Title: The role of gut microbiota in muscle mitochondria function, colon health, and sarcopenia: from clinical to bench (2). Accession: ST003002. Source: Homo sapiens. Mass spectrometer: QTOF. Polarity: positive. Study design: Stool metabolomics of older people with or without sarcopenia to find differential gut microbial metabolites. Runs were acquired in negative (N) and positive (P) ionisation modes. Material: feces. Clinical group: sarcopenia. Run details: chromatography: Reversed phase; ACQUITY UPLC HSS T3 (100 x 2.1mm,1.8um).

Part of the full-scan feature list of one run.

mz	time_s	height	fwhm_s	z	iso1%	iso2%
155.070	222	5.0e2	25	-	-	-
343.171	222	4.4e2	3	-	-	-
79.055	222	4.2e2	31	-	-	-
83.085	222	4.2e2	4	-	-	-
327.128	222	4.1e2	15	-	-	-
356.149	222	3.8e2	5	-	-	-
357.200	222	3.1e2	3	-	-	-
208.095	223	8.6e2	3	-	-	-
625.267	223	7.0e2	3	-	-	-
845.359	223	4.1e2	22	-	-	-
84.081	223	2.9e2	6	-	-	-
293.100	223	7.9e2	6	-	-	-
629.312	223	6.4e2	2	-	-	-
55.054	223	4.6e2	2	-	-	-
406.185	223	4.4e2	3	-	-	-
361.232	223	4.0e2	3	-	-	-
85.065	223	3.5e2	20	-	-	-
81.033	223	2.8e2	8	-	-	-
387.175	224	9.2e2	3	-	-	-
98.060	224	8.4e2	3	-	-	-
127.100	224	8.0e2	3	-	-	-
324.216	224	3.4e2	4	-	-	-
130.159	224	2.9e2	4	-	-	-
365.123	225	1.0e3	4	-	-	-
791.293	225	8.6e2	4	1	47	-
281.136	225	8.4e2	35	-	-	-
395.226	225	5.6e2	3	-	-	-
169.123	225	2.8e2	4	-	-	-
337.171	225	8.0e2	9	-	-	-
99.044	225	7.0e2	54	-	-	-
520.195	225	6.3e2	3	-	-	-
267.158	225	3.8e2	26	-	-	-
223.132	226	9.3e2	48	-	-	-
323.207	226	9.2e2	2	-	-	-
277.144	226	8.8e2	3	-	-	-
740.323	226	8.1e2	3	-	-	-
349.105	226	6.9e2	2	-	-	-
197.117	226	5.7e2	45	-	-	-
321.172	226	4.0e2	13	-	-	-
293.138	226	1.8e3	4	-	-	-
